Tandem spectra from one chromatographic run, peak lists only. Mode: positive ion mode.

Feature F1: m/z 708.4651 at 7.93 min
mz=89.0583 int=24
mz=133.0855 int=28
mz=177.1120 int=24
mz=199.1263 int=10
mz=221.1383 int=17
mz=232.1314 int=5
mz=243.1521 int=9
mz=265.1667 int=11
mz=276.1558 int=6
mz=341.3401 int=5
mz=697.4743 int=27
mz=697.9757 int=17
mz=698.4749 int=11
mz=704.5027 int=16
mz=705.5052 int=18
mz=705.9869 int=187
mz=706.4881 int=145
mz=708.4640 int=999

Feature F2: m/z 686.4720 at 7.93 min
mz=89.0581 int=704
mz=102.0670 int=96
mz=117.0907 int=138
mz=133.0850 int=964
mz=155.0982 int=284
mz=177.1124 int=745
mz=178.1161 int=97
mz=199.1263 int=354
mz=221.1397 int=407
mz=243.1533 int=269
mz=265.1653 int=307
mz=341.3427 int=137
mz=353.2151 int=95
mz=385.3695 int=119
mz=675.4570 int=173
mz=675.9660 int=111
mz=683.9737 int=979
mz=684.4746 int=999

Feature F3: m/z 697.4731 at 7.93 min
mz=89.0587 int=999
mz=117.0900 int=168
mz=133.0861 int=837
mz=166.0908 int=313
mz=177.1122 int=592
mz=188.1033 int=352
mz=210.1169 int=329
mz=221.1381 int=244
mz=232.1323 int=369
mz=254.1444 int=341
mz=276.1572 int=261
mz=311.2949 int=670
mz=336.2576 int=246
mz=358.2722 int=286
mz=571.3342 int=263
mz=694.4367 int=217
mz=694.9399 int=165
mz=697.4712 int=558

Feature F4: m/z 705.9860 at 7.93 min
mz=89.0578 int=114
mz=133.0850 int=115
mz=144.0774 int=30
mz=177.1129 int=102
mz=199.1269 int=32
mz=221.1403 int=46
mz=243.1510 int=27
mz=341.3423 int=29
mz=377.2144 int=25
mz=675.4601 int=34
mz=675.9597 int=29
mz=694.9943 int=31
mz=697.4681 int=98
mz=697.9768 int=89
mz=698.4709 int=35
mz=703.4981 int=999
mz=704.0051 int=51
mz=705.9864 int=690

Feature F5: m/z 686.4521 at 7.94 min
mz=89.0581 int=30
mz=117.0900 int=6
mz=133.0850 int=36
mz=155.0989 int=10
mz=177.1124 int=34
mz=199.1255 int=16
mz=210.1175 int=5
mz=221.1392 int=28
mz=243.1519 int=11
mz=265.1657 int=14
mz=341.3406 int=6
mz=358.2700 int=5
mz=675.4584 int=34
mz=675.9609 int=26
mz=676.4630 int=11
mz=683.9730 int=171
mz=684.4741 int=126
mz=686.4506 int=999

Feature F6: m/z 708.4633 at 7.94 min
mz=89.0588 int=22
mz=117.0898 int=8
mz=133.0860 int=15
mz=177.1125 int=19
mz=188.1048 int=6
mz=232.1298 int=9
mz=254.1420 int=9
mz=341.3417 int=7
mz=358.2706 int=7
mz=675.4607 int=16
mz=675.9614 int=10
mz=697.4731 int=22
mz=697.9766 int=21
mz=698.4746 int=9
mz=705.5018 int=8
mz=705.9864 int=144
mz=706.4864 int=105
mz=708.4637 int=999

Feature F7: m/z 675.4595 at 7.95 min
mz=89.0584 int=999
mz=117.0892 int=201
mz=133.0854 int=934
mz=144.0766 int=349
mz=166.0910 int=426
mz=177.1123 int=639
mz=188.1043 int=388
mz=210.1163 int=481
mz=221.1389 int=233
mz=232.1304 int=485
mz=254.1420 int=512
mz=276.1562 int=278
mz=341.3445 int=206
mz=358.2694 int=288
mz=380.2832 int=180
mz=549.3192 int=202
mz=672.4293 int=204
mz=675.4578 int=728

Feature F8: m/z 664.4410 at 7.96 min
mz=85.1002 int=6
mz=89.0581 int=33
mz=117.0898 int=7
mz=133.0856 int=35
mz=155.0990 int=7
mz=177.1127 int=36
mz=199.1246 int=12
mz=221.1388 int=21
mz=243.1503 int=12
mz=265.1665 int=8
mz=341.3414 int=8
mz=653.4482 int=23
mz=653.9507 int=16
mz=654.4509 int=9
mz=661.4753 int=7
mz=661.9606 int=114
mz=662.4614 int=90
mz=664.4374 int=999

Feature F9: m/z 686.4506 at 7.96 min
mz=89.0585 int=20
mz=133.0850 int=22
mz=144.0763 int=6
mz=177.1119 int=17
mz=210.1190 int=6
mz=221.1381 int=8
mz=232.1285 int=6
mz=653.4473 int=8
mz=653.9512 int=9
mz=675.4606 int=23
mz=675.9595 int=18
mz=676.4612 int=7
mz=683.9734 int=125
mz=684.4738 int=99
mz=686.4509 int=999

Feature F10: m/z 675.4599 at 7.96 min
mz=89.0586 int=864
mz=133.0853 int=999
mz=166.0910 int=322
mz=177.1120 int=381
mz=188.1026 int=443
mz=210.1181 int=422
mz=221.1372 int=211
mz=232.1297 int=326
mz=254.1441 int=410
mz=276.1569 int=235
mz=336.2568 int=194
mz=358.2729 int=320
mz=549.3168 int=204
mz=672.4271 int=534
mz=672.9254 int=504
mz=673.4208 int=198
mz=673.4817 int=183
mz=675.4604 int=660

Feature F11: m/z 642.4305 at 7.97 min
mz=89.0587 int=46
mz=117.0905 int=10
mz=133.0853 int=49
mz=155.0984 int=17
mz=166.0901 int=8
mz=177.1135 int=40
mz=199.1259 int=20
mz=221.1398 int=23
mz=243.1523 int=13
mz=265.1652 int=11
mz=341.3414 int=7
mz=505.2971 int=7
mz=631.4352 int=29
mz=631.9352 int=24
mz=632.4356 int=10
mz=639.9460 int=93
mz=640.4479 int=80
mz=642.4247 int=999

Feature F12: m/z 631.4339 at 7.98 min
mz=89.0583 int=999
mz=133.0858 int=805
mz=144.0772 int=284
mz=166.0908 int=334
mz=177.1123 int=553
mz=188.1033 int=410
mz=210.1165 int=473
mz=221.1385 int=177
mz=232.1306 int=446
mz=254.1435 int=325
mz=276.1552 int=270
mz=298.1682 int=151
mz=336.2583 int=184
mz=358.2715 int=186
mz=358.7707 int=153
mz=377.2154 int=178
mz=505.2928 int=258
mz=631.4338 int=483

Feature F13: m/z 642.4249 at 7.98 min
mz=89.0586 int=22
mz=133.0855 int=29
mz=166.0907 int=6
mz=177.1126 int=23
mz=199.1256 int=8
mz=210.1169 int=7
mz=221.1388 int=17
mz=232.1299 int=11
mz=243.1506 int=7
mz=254.1439 int=8
mz=276.1557 int=7
mz=505.2940 int=7
mz=631.4329 int=34
mz=631.9357 int=27
mz=632.4378 int=10
mz=639.9473 int=133
mz=640.4484 int=89
mz=642.4246 int=999

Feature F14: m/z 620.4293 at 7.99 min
mz=85.1000 int=148
mz=89.0579 int=811
mz=133.0853 int=999
mz=155.0990 int=211
mz=177.1124 int=822
mz=199.1264 int=326
mz=221.1384 int=455
mz=243.1519 int=233
mz=265.1650 int=142
mz=289.9439 int=150
mz=331.9518 int=168
mz=477.9867 int=184
mz=540.0059 int=423
mz=558.0145 int=197
mz=609.4219 int=363
mz=609.9221 int=278
mz=617.9340 int=939
mz=618.4344 int=884

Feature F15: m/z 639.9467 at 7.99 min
mz=89.0577 int=176
mz=133.0856 int=198
mz=144.0783 int=44
mz=177.1119 int=163
mz=221.1386 int=56
mz=232.1287 int=62
mz=254.1422 int=63
mz=276.1565 int=50
mz=341.3449 int=42
mz=505.2928 int=43
mz=609.4199 int=57
mz=609.9182 int=44
mz=631.4324 int=314
mz=631.9350 int=196
mz=632.4379 int=67
mz=637.4686 int=49
mz=637.9692 int=44
mz=639.9460 int=999

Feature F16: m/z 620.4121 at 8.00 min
mz=89.0583 int=28
mz=133.0851 int=33
mz=155.0989 int=8
mz=177.1124 int=34
mz=199.1254 int=15
mz=210.1173 int=8
mz=221.1382 int=18
mz=232.1300 int=10
mz=243.1519 int=10
mz=254.1430 int=8
mz=265.1652 int=9
mz=540.0065 int=16
mz=609.4198 int=38
mz=609.9218 int=26
mz=610.4233 int=14
mz=617.9329 int=90
mz=618.4349 int=72
mz=620.4115 int=999

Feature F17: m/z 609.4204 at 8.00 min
mz=85.0984 int=219
mz=89.0581 int=999
mz=133.0850 int=854
mz=144.0751 int=291
mz=166.0898 int=467
mz=177.1120 int=477
mz=188.1029 int=589
mz=210.1169 int=535
mz=232.1301 int=592
mz=254.1441 int=491
mz=276.1558 int=258
mz=314.2440 int=222
mz=336.2573 int=192
mz=358.2708 int=197
mz=377.2139 int=186
mz=483.2784 int=339
mz=483.7809 int=184
mz=609.4166 int=348

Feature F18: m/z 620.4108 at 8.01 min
mz=89.0585 int=21
mz=133.0855 int=20
mz=144.0767 int=7
mz=177.1132 int=20
mz=188.1040 int=11
mz=210.1167 int=10
mz=221.1383 int=9
mz=232.1299 int=11
mz=254.1431 int=11
mz=483.2775 int=11
mz=540.0059 int=13
mz=587.4063 int=7
mz=609.4203 int=36
mz=609.9218 int=30
mz=610.4253 int=12
mz=617.9327 int=93
mz=618.4346 int=76
mz=620.4112 int=999

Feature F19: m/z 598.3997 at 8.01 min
mz=89.0585 int=36
mz=133.0859 int=37
mz=155.0996 int=11
mz=166.0906 int=6
mz=177.1129 int=29
mz=199.1254 int=10
mz=221.1392 int=13
mz=232.1315 int=9
mz=243.1511 int=7
mz=254.1439 int=7
mz=265.1665 int=9
mz=461.2658 int=8
mz=587.4065 int=28
mz=587.9086 int=22
mz=588.4081 int=6
mz=595.9191 int=52
mz=596.4229 int=38
mz=598.3979 int=999

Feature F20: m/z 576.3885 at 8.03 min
mz=89.0581 int=48
mz=133.0852 int=65
mz=144.0768 int=10
mz=155.0992 int=23
mz=166.0908 int=11
mz=177.1125 int=56
mz=188.1031 int=11
mz=199.1259 int=20
mz=221.1386 int=29
mz=243.1521 int=15
mz=265.1636 int=9
mz=439.2520 int=13
mz=565.3927 int=32
mz=565.8938 int=23
mz=566.3954 int=11
mz=573.9067 int=38
mz=574.4078 int=40
mz=576.3846 int=999

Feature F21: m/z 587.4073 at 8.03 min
mz=89.0583 int=941
mz=133.0849 int=999
mz=144.0771 int=296
mz=166.0904 int=588
mz=177.1114 int=430
mz=188.1039 int=543
mz=210.1168 int=686
mz=232.1297 int=431
mz=254.1440 int=427
mz=276.1558 int=245
mz=336.2554 int=175
mz=358.2701 int=185
mz=377.2159 int=216
mz=461.2667 int=420
mz=461.7690 int=235
mz=584.3752 int=294
mz=584.8738 int=249
mz=587.4106 int=461

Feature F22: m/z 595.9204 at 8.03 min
mz=89.0584 int=203
mz=133.0852 int=281
mz=144.0774 int=93
mz=166.0893 int=71
mz=177.1104 int=140
mz=188.1023 int=97
mz=210.1173 int=107
mz=232.1305 int=101
mz=254.1416 int=84
mz=276.1559 int=76
mz=461.2665 int=117
mz=461.7723 int=55
mz=565.3958 int=78
mz=565.8999 int=60
mz=587.4073 int=512
mz=587.9089 int=375
mz=588.4116 int=94
mz=595.9201 int=999

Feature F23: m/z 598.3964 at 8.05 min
mz=89.0587 int=27
mz=133.0850 int=31
mz=166.0914 int=10
mz=177.1144 int=13
mz=188.1028 int=13
mz=210.1156 int=19
mz=221.1364 int=11
mz=232.1337 int=9
mz=276.1597 int=10
mz=336.2592 int=8
mz=461.2671 int=12
mz=565.3987 int=12
mz=565.8952 int=10
mz=587.4088 int=33
mz=587.9073 int=22
mz=595.9216 int=54
mz=596.4237 int=47
mz=598.3979 int=999

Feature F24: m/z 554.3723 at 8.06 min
mz=89.0581 int=32
mz=133.0855 int=34
mz=144.0775 int=8
mz=155.0988 int=9
mz=177.1127 int=30
mz=188.1032 int=13
mz=199.1261 int=11
mz=210.1164 int=10
mz=221.1384 int=14
mz=232.1306 int=11
mz=254.1443 int=12
mz=417.2397 int=18
mz=543.3814 int=28
mz=543.8828 int=28
mz=544.3848 int=9
mz=551.8934 int=26
mz=552.3965 int=27
mz=554.3719 int=999

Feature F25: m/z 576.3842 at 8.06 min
mz=89.0582 int=19
mz=133.0857 int=18
mz=166.0902 int=7
mz=177.1120 int=12
mz=188.1027 int=7
mz=210.1167 int=13
mz=221.1377 int=6
mz=232.1319 int=14
mz=254.1417 int=8
mz=336.2570 int=6
mz=439.2527 int=17
mz=439.7548 int=8
mz=565.3937 int=28
mz=565.8980 int=23
mz=569.3107 int=6
mz=573.9055 int=37
mz=574.4098 int=30
mz=576.3848 int=999

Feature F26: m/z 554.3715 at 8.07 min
mz=89.0579 int=21
mz=133.0853 int=16
mz=144.0761 int=8
mz=166.0906 int=12
mz=177.1121 int=14
mz=188.1038 int=13
mz=210.1162 int=11
mz=232.1290 int=12
mz=254.1434 int=12
mz=276.1573 int=7
mz=417.2399 int=14
mz=417.7440 int=7
mz=543.3801 int=38
mz=543.8817 int=30
mz=544.3841 int=8
mz=551.8945 int=33
mz=552.3943 int=28
mz=554.3713 int=999

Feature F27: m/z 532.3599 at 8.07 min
mz=85.0990 int=8
mz=89.0581 int=42
mz=133.0855 int=40
mz=146.0940 int=6
mz=155.0994 int=16
mz=166.0898 int=9
mz=177.1122 int=39
mz=188.1045 int=8
mz=199.1245 int=9
mz=221.1385 int=11
mz=232.1318 int=13
mz=395.2249 int=18
mz=395.7283 int=7
mz=521.3691 int=22
mz=521.8677 int=20
mz=529.8785 int=15
mz=530.3834 int=11
mz=532.3583 int=999

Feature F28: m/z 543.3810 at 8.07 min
mz=85.0997 int=277
mz=89.0581 int=999
mz=133.0854 int=835
mz=144.0774 int=464
mz=166.0906 int=790
mz=177.1138 int=649
mz=188.1038 int=963
mz=210.1160 int=628
mz=232.1285 int=571
mz=254.1396 int=277
mz=276.1567 int=177
mz=314.2460 int=167
mz=336.2593 int=180
mz=377.2121 int=170
mz=417.2383 int=472
mz=540.3455 int=192
mz=540.8474 int=201
mz=543.3776 int=226

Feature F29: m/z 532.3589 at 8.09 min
mz=89.0586 int=21
mz=133.0855 int=21
mz=166.0890 int=15
mz=177.1119 int=18
mz=188.1042 int=16
mz=210.1163 int=17
mz=221.1405 int=7
mz=232.1299 int=12
mz=254.1437 int=10
mz=276.1553 int=8
mz=395.2260 int=19
mz=395.7300 int=6
mz=521.3677 int=28
mz=521.8671 int=23
mz=522.3724 int=7
mz=529.8784 int=14
mz=530.3830 int=15
mz=532.3582 int=999

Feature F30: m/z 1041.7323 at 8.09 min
mz=133.0857 int=6
mz=1037.7747 int=22
mz=1038.7069 int=5
mz=1038.7770 int=11
mz=1041.7323 int=999

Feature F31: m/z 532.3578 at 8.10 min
mz=89.0583 int=25
mz=133.0861 int=21
mz=144.0772 int=14
mz=166.0907 int=15
mz=177.1117 int=22
mz=188.1021 int=17
mz=210.1194 int=16
mz=232.1301 int=12
mz=254.1409 int=11
mz=395.2278 int=15
mz=395.7285 int=10
mz=521.3687 int=28
mz=521.8680 int=19
mz=522.3602 int=5
mz=525.2907 int=8
mz=529.8804 int=18
mz=530.3842 int=14
mz=532.3582 int=999

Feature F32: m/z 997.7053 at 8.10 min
mz=133.0856 int=6
mz=993.7557 int=26
mz=994.7554 int=9
mz=997.7056 int=999

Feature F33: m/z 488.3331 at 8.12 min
mz=89.0581 int=44
mz=124.0793 int=6
mz=133.0852 int=36
mz=144.0781 int=9
mz=155.0986 int=12
mz=166.0899 int=18
mz=177.1120 int=30
mz=188.1050 int=12
mz=199.1213 int=8
mz=210.1176 int=8
mz=221.1397 int=8
mz=232.1306 int=8
mz=254.1412 int=9
mz=351.1982 int=17
mz=351.7043 int=6
mz=477.3440 int=19
mz=477.8410 int=6
mz=488.3321 int=999

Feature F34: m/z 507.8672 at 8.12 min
mz=85.0975 int=222
mz=87.0426 int=197
mz=89.0575 int=544
mz=133.0854 int=646
mz=144.0751 int=268
mz=166.0916 int=724
mz=177.1119 int=353
mz=188.1042 int=600
mz=210.1154 int=700
mz=221.1397 int=255
mz=232.1294 int=193
mz=254.1422 int=344
mz=276.1533 int=238
mz=373.2143 int=613
mz=373.7166 int=650
mz=499.3546 int=999
mz=499.8542 int=686
mz=507.8651 int=246

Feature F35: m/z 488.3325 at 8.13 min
mz=89.0588 int=19
mz=133.0860 int=20
mz=155.0987 int=6
mz=166.0904 int=15
mz=177.1117 int=17
mz=188.1032 int=11
mz=199.1251 int=9
mz=210.1172 int=11
mz=232.1313 int=6
mz=254.1441 int=5
mz=351.2008 int=17
mz=351.7018 int=6
mz=477.3397 int=15
mz=477.8398 int=11
mz=488.3326 int=999

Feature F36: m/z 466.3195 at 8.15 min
mz=80.0538 int=10
mz=89.0585 int=36
mz=102.0679 int=7
mz=131.0771 int=7
mz=133.0860 int=50
mz=146.0936 int=9
mz=155.1021 int=7
mz=166.0883 int=8
mz=177.1124 int=24
mz=180.1365 int=8
mz=199.1239 int=14
mz=210.1145 int=9
mz=221.1351 int=14
mz=329.1843 int=11
mz=455.3254 int=8
mz=455.8294 int=8
mz=463.4283 int=9
mz=466.3199 int=999

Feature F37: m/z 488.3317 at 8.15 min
mz=89.0576 int=24
mz=99.1130 int=5
mz=133.0844 int=15
mz=144.0806 int=9
mz=177.1115 int=14
mz=188.1021 int=22
mz=210.1185 int=23
mz=233.1146 int=30
mz=254.1432 int=6
mz=292.7383 int=6
mz=336.2573 int=9
mz=351.2043 int=10
mz=351.6932 int=7
mz=477.3472 int=17
mz=477.8461 int=10
mz=481.2648 int=13
mz=485.3717 int=7
mz=488.3318 int=999

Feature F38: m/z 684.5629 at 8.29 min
mz=89.0554 int=199
mz=97.0987 int=217
mz=117.0868 int=208
mz=145.1030 int=181
mz=177.1116 int=240
mz=184.0761 int=208
mz=227.1290 int=208
mz=282.2798 int=190
mz=390.3144 int=172
mz=399.3192 int=172
mz=421.2331 int=185
mz=423.3463 int=194
mz=446.2773 int=185
mz=623.5032 int=212
mz=624.5081 int=185
mz=667.5360 int=217
mz=681.4893 int=190
mz=684.5579 int=999

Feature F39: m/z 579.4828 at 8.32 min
mz=87.0431 int=142
mz=89.0574 int=660
mz=117.0902 int=220
mz=133.0873 int=594
mz=177.1132 int=523
mz=253.2922 int=232
mz=282.3016 int=140
mz=283.1783 int=154
mz=327.2027 int=286
mz=341.3417 int=211
mz=385.3772 int=260
mz=575.9005 int=168
mz=576.3796 int=999
mz=576.5494 int=208
mz=576.8870 int=443
mz=577.3957 int=189
mz=577.5358 int=180
mz=579.4865 int=793

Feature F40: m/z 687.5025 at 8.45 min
mz=117.0896 int=33
mz=124.0771 int=33
mz=144.0741 int=38
mz=209.1510 int=38
mz=289.1615 int=38
mz=373.2228 int=53
mz=395.3846 int=49
mz=396.3529 int=33
mz=403.2421 int=37
mz=413.8107 int=48
mz=419.3290 int=54
mz=673.5025 int=39
mz=684.4603 int=70
mz=684.5068 int=117
mz=684.5829 int=38
mz=684.9683 int=42
mz=685.4832 int=589
mz=687.5005 int=999

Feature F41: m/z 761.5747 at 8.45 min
mz=87.0419 int=46
mz=149.1120 int=39
mz=178.1147 int=43
mz=184.0754 int=90
mz=227.1287 int=34
mz=233.1782 int=55
mz=349.2717 int=39
mz=467.3377 int=35
mz=559.3735 int=38
mz=597.5460 int=34
mz=657.4401 int=38
mz=707.7922 int=48
mz=757.5158 int=51
mz=757.5456 int=46
mz=758.4971 int=64
mz=759.5584 int=189
mz=759.6315 int=59
mz=761.5646 int=999

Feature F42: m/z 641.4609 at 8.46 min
mz=101.0637 int=23
mz=108.0996 int=24
mz=121.1002 int=30
mz=173.0863 int=23
mz=206.1444 int=22
mz=302.1945 int=22
mz=368.3397 int=24
mz=420.2651 int=23
mz=461.3416 int=23
mz=621.5291 int=23
mz=624.4633 int=36
mz=638.4196 int=57
mz=638.4725 int=31
mz=638.5427 int=33
mz=639.4238 int=44
mz=639.4865 int=72
mz=639.9469 int=27
mz=641.4610 int=999

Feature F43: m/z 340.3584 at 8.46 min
mz=88.0732 int=61
mz=111.1172 int=30
mz=112.1203 int=21
mz=125.0129 int=27
mz=136.1164 int=22
mz=140.0989 int=22
mz=182.1169 int=26
mz=191.1797 int=27
mz=257.2285 int=17
mz=282.2399 int=19
mz=282.2909 int=23
mz=284.3112 int=27
mz=300.2233 int=21
mz=302.8865 int=25
mz=321.1376 int=27
mz=322.2179 int=19
mz=338.3474 int=52
mz=340.3589 int=999

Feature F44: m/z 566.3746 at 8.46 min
mz=87.0442 int=63
mz=151.1122 int=60
mz=213.1435 int=72
mz=260.0957 int=89
mz=265.1943 int=103
mz=282.0410 int=72
mz=283.2848 int=83
mz=287.1195 int=60
mz=312.2666 int=63
mz=319.3649 int=60
mz=420.7386 int=72
mz=527.9086 int=78
mz=563.3788 int=112
mz=563.4616 int=72
mz=563.5707 int=78
mz=563.8986 int=112
mz=564.4380 int=143
mz=566.3707 int=999

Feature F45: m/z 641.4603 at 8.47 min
mz=117.0937 int=25
mz=133.0840 int=41
mz=145.0438 int=21
mz=159.1206 int=24
mz=175.1416 int=26
mz=259.1706 int=17
mz=267.1555 int=20
mz=277.1833 int=26
mz=311.2975 int=24
mz=323.2617 int=24
mz=353.3198 int=17
mz=368.3268 int=27
mz=371.2417 int=24
mz=638.5116 int=43
mz=639.4130 int=29
mz=639.4643 int=56
mz=639.5071 int=42
mz=641.4611 int=999

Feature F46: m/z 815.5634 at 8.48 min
mz=101.0938 int=74
mz=109.1051 int=53
mz=115.0768 int=50
mz=117.0918 int=132
mz=137.1044 int=51
mz=157.1138 int=48
mz=184.0742 int=806
mz=186.1295 int=66
mz=197.1431 int=51
mz=302.2157 int=70
mz=505.3504 int=48
mz=622.4305 int=76
mz=811.5668 int=64
mz=813.0826 int=138
mz=813.5593 int=126
mz=813.6042 int=141
mz=813.6780 int=206
mz=815.5619 int=999

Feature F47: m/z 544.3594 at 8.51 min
mz=145.1018 int=104
mz=147.1203 int=83
mz=164.0812 int=86
mz=185.1199 int=98
mz=192.1435 int=92
mz=208.9112 int=89
mz=227.2018 int=101
mz=247.8282 int=107
mz=248.1665 int=95
mz=267.0658 int=83
mz=484.3385 int=86
mz=541.3487 int=104
mz=541.3894 int=98
mz=541.4102 int=172
mz=541.4579 int=116
mz=542.4164 int=104
mz=542.5048 int=128
mz=544.3557 int=999

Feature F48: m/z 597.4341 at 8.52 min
mz=115.0751 int=46
mz=153.0902 int=32
mz=173.0814 int=47
mz=188.1246 int=53
mz=195.7988 int=32
mz=223.1404 int=30
mz=266.1234 int=32
mz=282.2844 int=58
mz=343.3294 int=34
mz=423.2089 int=31
mz=426.2207 int=36
mz=437.3536 int=41
mz=512.8484 int=45
mz=594.4510 int=38
mz=595.3907 int=46
mz=595.4577 int=52
mz=595.4780 int=47
mz=597.4352 int=999

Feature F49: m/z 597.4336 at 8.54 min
mz=89.0599 int=49
mz=117.0847 int=64
mz=133.0867 int=82
mz=189.0764 int=47
mz=227.1804 int=39
mz=282.2846 int=141
mz=283.2908 int=54
mz=305.8763 int=43
mz=317.1637 int=54
mz=325.3218 int=45
mz=341.3084 int=40
mz=396.3724 int=38
mz=407.3695 int=43
mz=578.4384 int=48
mz=579.5492 int=59
mz=594.4769 int=52
mz=595.4160 int=58
mz=597.4373 int=999

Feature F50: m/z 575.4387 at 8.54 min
mz=87.0485 int=111
mz=168.1031 int=111
mz=180.1434 int=148
mz=208.1402 int=124
mz=215.1424 int=111
mz=281.3008 int=151
mz=282.2868 int=185
mz=317.1697 int=360
mz=319.1584 int=151
mz=319.1885 int=427
mz=322.3009 int=141
mz=572.0161 int=178
mz=572.3987 int=370
mz=572.4503 int=350
mz=573.3329 int=135
mz=573.4120 int=878
mz=573.9088 int=128
mz=575.4351 int=999

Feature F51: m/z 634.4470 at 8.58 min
mz=159.1264 int=170
mz=185.1157 int=111
mz=211.0950 int=184
mz=269.1758 int=131
mz=311.2165 int=100
mz=321.2964 int=109
mz=329.2259 int=429
mz=330.2375 int=128
mz=334.2600 int=122
mz=409.1975 int=448
mz=445.3638 int=120
mz=521.3304 int=395
mz=631.4282 int=237
mz=631.4713 int=189
mz=631.6282 int=103
mz=632.2781 int=111
mz=632.4454 int=270
mz=634.4391 int=999

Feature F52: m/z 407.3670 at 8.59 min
mz=95.0835 int=101
mz=109.1000 int=122
mz=119.0894 int=67
mz=135.1210 int=110
mz=147.1174 int=136
mz=161.1357 int=67
mz=184.0741 int=157
mz=191.1776 int=83
mz=201.1736 int=64
mz=203.1763 int=304
mz=204.1845 int=99
mz=213.1644 int=78
mz=221.1218 int=90
mz=231.2076 int=64
mz=241.1580 int=87
mz=264.2681 int=94
mz=269.2123 int=92
mz=407.3719 int=999

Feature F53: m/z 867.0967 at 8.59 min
mz=117.0904 int=114
mz=156.1015 int=48
mz=175.1287 int=91
mz=184.0762 int=74
mz=206.1412 int=49
mz=237.1680 int=48
mz=265.1423 int=58
mz=291.2221 int=49
mz=729.2073 int=50
mz=786.5300 int=59
mz=853.6105 int=64
mz=863.5887 int=67
mz=863.6466 int=92
mz=864.1266 int=73
mz=864.5858 int=67
mz=864.6568 int=94
mz=865.1255 int=63
mz=867.0936 int=999

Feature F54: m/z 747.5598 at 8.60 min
mz=117.0934 int=144
mz=177.1100 int=95
mz=198.1444 int=95
mz=217.1969 int=95
mz=225.1292 int=108
mz=271.1610 int=95
mz=398.7962 int=100
mz=527.3138 int=92
mz=620.4584 int=152
mz=655.3613 int=100
mz=661.9597 int=100
mz=743.5416 int=149
mz=744.4550 int=95
mz=744.5114 int=138
mz=744.5849 int=133
mz=745.4545 int=203
mz=745.5342 int=271
mz=747.5568 int=999

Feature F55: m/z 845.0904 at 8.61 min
mz=117.0918 int=201
mz=143.1069 int=78
mz=157.1195 int=80
mz=159.1342 int=64
mz=184.0721 int=281
mz=186.1240 int=69
mz=209.0802 int=62
mz=291.7125 int=64
mz=293.2079 int=78
mz=587.3443 int=68
mz=708.4376 int=84
mz=841.5787 int=124
mz=842.0468 int=87
mz=842.1057 int=156
mz=842.5466 int=82
mz=842.5988 int=139
mz=843.5723 int=158
mz=845.0861 int=999

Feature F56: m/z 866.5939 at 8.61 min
mz=115.0793 int=43
mz=117.0931 int=78
mz=177.1674 int=44
mz=184.0778 int=50
mz=204.1493 int=66
mz=231.1492 int=43
mz=311.2959 int=43
mz=324.3210 int=47
mz=383.1883 int=46
mz=724.4736 int=47
mz=788.9853 int=46
mz=809.6588 int=63
mz=856.8638 int=44
mz=862.6176 int=52
mz=863.6224 int=78
mz=864.1233 int=93
mz=864.6247 int=125
mz=866.5957 int=999

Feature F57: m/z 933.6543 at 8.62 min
mz=203.1442 int=18
mz=223.1414 int=20
mz=227.2023 int=28
mz=289.2109 int=24
mz=325.8299 int=20
mz=347.1978 int=18
mz=513.3463 int=30
mz=537.1282 int=20
mz=807.5363 int=20
mz=845.1130 int=26
mz=880.6695 int=28
mz=929.6058 int=37
mz=929.6857 int=75
mz=930.6419 int=51
mz=930.6963 int=32
mz=931.6359 int=36
mz=931.6801 int=27
mz=933.6524 int=999

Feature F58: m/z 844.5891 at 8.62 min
mz=101.0982 int=42
mz=175.1326 int=85
mz=184.0737 int=54
mz=195.1485 int=67
mz=323.1673 int=48
mz=337.1184 int=43
mz=347.2474 int=42
mz=391.2536 int=43
mz=447.2755 int=48
mz=563.3765 int=70
mz=840.5848 int=50
mz=841.5640 int=65
mz=841.6174 int=134
mz=842.1065 int=54
mz=842.5399 int=43
mz=842.6041 int=215
mz=842.7191 int=71
mz=844.5817 int=999

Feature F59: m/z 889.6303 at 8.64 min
mz=145.1016 int=26
mz=177.1272 int=25
mz=207.1386 int=25
mz=360.2493 int=30
mz=520.3502 int=31
mz=589.4432 int=25
mz=606.5618 int=28
mz=612.9102 int=25
mz=701.4293 int=32
mz=885.4594 int=35
mz=885.5805 int=40
mz=885.6671 int=57
mz=886.6022 int=29
mz=886.6669 int=43
mz=887.5698 int=32
mz=887.6425 int=75
mz=887.7041 int=25
mz=889.6207 int=999

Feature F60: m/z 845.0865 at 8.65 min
mz=80.9468 int=26
mz=108.0861 int=25
mz=133.0814 int=29
mz=157.1225 int=45
mz=177.1362 int=28
mz=184.0757 int=100
mz=505.3048 int=30
mz=619.3987 int=30
mz=621.4162 int=30
mz=679.4481 int=33
mz=790.5253 int=34
mz=840.5637 int=28
mz=841.5812 int=32
mz=842.5593 int=39
mz=842.6044 int=94
mz=843.0997 int=41
mz=843.5787 int=175
mz=845.0837 int=999

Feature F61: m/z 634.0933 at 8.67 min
mz=108.0845 int=999
mz=157.1196 int=344
mz=200.1464 int=355
mz=211.0941 int=494
mz=226.2142 int=397
mz=245.1347 int=344
mz=254.1795 int=419
mz=272.1706 int=344
mz=305.8697 int=408
mz=369.3146 int=451
mz=577.3755 int=397
mz=617.4613 int=623
mz=630.5040 int=806
mz=631.0389 int=419
mz=631.4528 int=849
mz=631.4973 int=408
mz=632.4424 int=451
mz=634.0903 int=892

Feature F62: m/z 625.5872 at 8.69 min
mz=227.9256 int=20
mz=245.9386 int=44
mz=246.9204 int=30
mz=247.9331 int=21
mz=287.9475 int=28
mz=289.9442 int=33
mz=331.9557 int=28
mz=351.9590 int=21
mz=393.9724 int=36
mz=413.9748 int=28
mz=455.9868 int=28
mz=475.9929 int=30
mz=477.9903 int=39
mz=540.0052 int=106
mz=558.0162 int=33
mz=622.0286 int=999
mz=623.0308 int=246
mz=624.0305 int=39

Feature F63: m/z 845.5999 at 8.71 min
mz=137.1060 int=21
mz=184.0763 int=73
mz=228.2087 int=20
mz=243.1663 int=19
mz=302.1995 int=21
mz=545.4007 int=18
mz=598.2678 int=20
mz=841.5428 int=22
mz=841.5789 int=24
mz=841.7076 int=22
mz=842.1104 int=45
mz=842.6082 int=40
mz=842.7053 int=26
mz=843.0999 int=32
mz=843.5749 int=82
mz=843.9990 int=24
mz=844.0707 int=75
mz=845.5958 int=999

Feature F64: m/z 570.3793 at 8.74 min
mz=109.0986 int=197
mz=116.0516 int=999
mz=117.0870 int=401
mz=149.0979 int=347
mz=150.0346 int=305
mz=217.1185 int=197
mz=233.1741 int=209
mz=283.2862 int=191
mz=302.8026 int=191
mz=333.1985 int=197
mz=397.2151 int=185
mz=424.3634 int=215
mz=489.8338 int=227
mz=511.0820 int=209
mz=567.4057 int=335
mz=567.4626 int=269
mz=567.5922 int=251
mz=568.4589 int=359

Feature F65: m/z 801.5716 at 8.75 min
mz=115.0741 int=18
mz=184.0713 int=54
mz=227.2000 int=18
mz=233.1733 int=21
mz=272.1498 int=19
mz=273.1891 int=28
mz=601.3962 int=18
mz=635.4651 int=33
mz=761.2408 int=18
mz=797.6023 int=23
mz=797.8538 int=21
mz=798.2291 int=22
mz=798.5313 int=31
mz=799.4873 int=28
mz=799.5234 int=34
mz=799.5851 int=50
mz=799.6771 int=21
mz=801.5676 int=999

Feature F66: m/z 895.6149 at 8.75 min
mz=108.0786 int=52
mz=133.0813 int=71
mz=157.0992 int=59
mz=233.1779 int=92
mz=350.2523 int=68
mz=353.2583 int=78
mz=364.2480 int=59
mz=423.3831 int=52
mz=600.4359 int=51
mz=607.4180 int=71
mz=891.6143 int=66
mz=892.1617 int=61
mz=892.6064 int=98
mz=892.6507 int=91
mz=893.1376 int=192
mz=893.5599 int=87
mz=893.6473 int=140
mz=895.6130 int=999

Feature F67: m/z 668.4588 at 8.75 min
mz=89.0586 int=116
mz=99.0806 int=136
mz=184.0741 int=116
mz=212.1519 int=113
mz=221.9005 int=110
mz=223.1362 int=116
mz=229.2307 int=103
mz=231.0467 int=107
mz=301.2132 int=103
mz=445.2731 int=103
mz=456.2961 int=113
mz=610.0650 int=110
mz=665.2886 int=178
mz=665.4333 int=116
mz=665.4767 int=155
mz=666.4393 int=142
mz=666.5244 int=230
mz=668.4544 int=999

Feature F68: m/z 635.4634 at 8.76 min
mz=85.0650 int=58
mz=101.0799 int=44
mz=124.0940 int=43
mz=211.0932 int=324
mz=213.1207 int=47
mz=261.1397 int=45
mz=286.2073 int=44
mz=296.8545 int=48
mz=437.3793 int=44
mz=481.3154 int=48
mz=521.3293 int=109
mz=595.6001 int=45
mz=617.3939 int=48
mz=617.4545 int=252
mz=618.4561 int=118
mz=619.8743 int=44
mz=633.4555 int=456
mz=635.4601 int=999

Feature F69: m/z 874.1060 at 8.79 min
mz=115.0764 int=52
mz=184.0718 int=63
mz=204.1618 int=41
mz=231.1554 int=44
mz=264.2100 int=42
mz=271.2052 int=41
mz=351.2475 int=40
mz=406.3295 int=41
mz=439.3262 int=41
mz=515.3589 int=41
mz=672.4274 int=41
mz=737.5153 int=45
mz=871.0950 int=54
mz=871.6172 int=106
mz=871.6711 int=58
mz=872.1180 int=76
mz=872.6035 int=113
mz=874.1102 int=999

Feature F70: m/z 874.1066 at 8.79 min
mz=126.0286 int=52
mz=126.0617 int=33
mz=157.1251 int=48
mz=171.0998 int=34
mz=175.1488 int=34
mz=184.0730 int=124
mz=262.1955 int=70
mz=331.2281 int=35
mz=398.2696 int=33
mz=563.3663 int=44
mz=621.4241 int=48
mz=871.0890 int=41
mz=871.1273 int=49
mz=871.5630 int=43
mz=871.6419 int=134
mz=872.0822 int=41
mz=872.6043 int=129
mz=874.1066 int=999

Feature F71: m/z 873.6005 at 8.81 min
mz=117.0919 int=75
mz=121.1038 int=29
mz=175.1299 int=46
mz=184.0749 int=31
mz=233.1725 int=35
mz=244.1684 int=42
mz=291.2180 int=31
mz=313.2366 int=30
mz=365.1326 int=27
mz=505.3384 int=29
mz=526.4575 int=27
mz=577.4108 int=27
mz=858.0951 int=26
mz=869.6499 int=39
mz=871.1233 int=84
mz=871.6380 int=107
mz=872.0829 int=32
mz=873.6036 int=999

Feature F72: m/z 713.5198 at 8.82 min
mz=91.0410 int=19
mz=106.0397 int=18
mz=214.1613 int=24
mz=269.8549 int=23
mz=283.0004 int=19
mz=326.3075 int=21
mz=396.3588 int=19
mz=455.2906 int=20
mz=468.8042 int=20
mz=513.3385 int=28
mz=530.3541 int=19
mz=619.4242 int=27
mz=629.3985 int=20
mz=710.4920 int=41
mz=710.5621 int=21
mz=711.4749 int=25
mz=711.5309 int=58
mz=713.5190 int=999

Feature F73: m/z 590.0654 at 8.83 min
mz=137.1089 int=100
mz=187.1255 int=100
mz=215.1440 int=186
mz=227.1961 int=103
mz=228.8116 int=106
mz=319.1902 int=151
mz=380.3273 int=100
mz=409.2587 int=109
mz=412.3578 int=189
mz=475.0099 int=106
mz=509.8867 int=103
mz=531.8570 int=103
mz=587.4194 int=157
mz=587.4828 int=334
mz=587.5450 int=999
mz=588.4208 int=164
mz=588.5542 int=305
mz=590.0640 int=838

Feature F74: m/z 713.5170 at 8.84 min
mz=99.0775 int=16
mz=150.0933 int=13
mz=213.1189 int=15
mz=328.8954 int=13
mz=345.2088 int=14
mz=368.3257 int=17
mz=504.8260 int=13
mz=653.7795 int=18
mz=662.4899 int=14
mz=687.9836 int=18
mz=709.5479 int=13
mz=710.4721 int=30
mz=711.3885 int=18
mz=711.4473 int=14
mz=711.4900 int=22
mz=711.5443 int=38
mz=711.8067 int=14
mz=713.5196 int=999
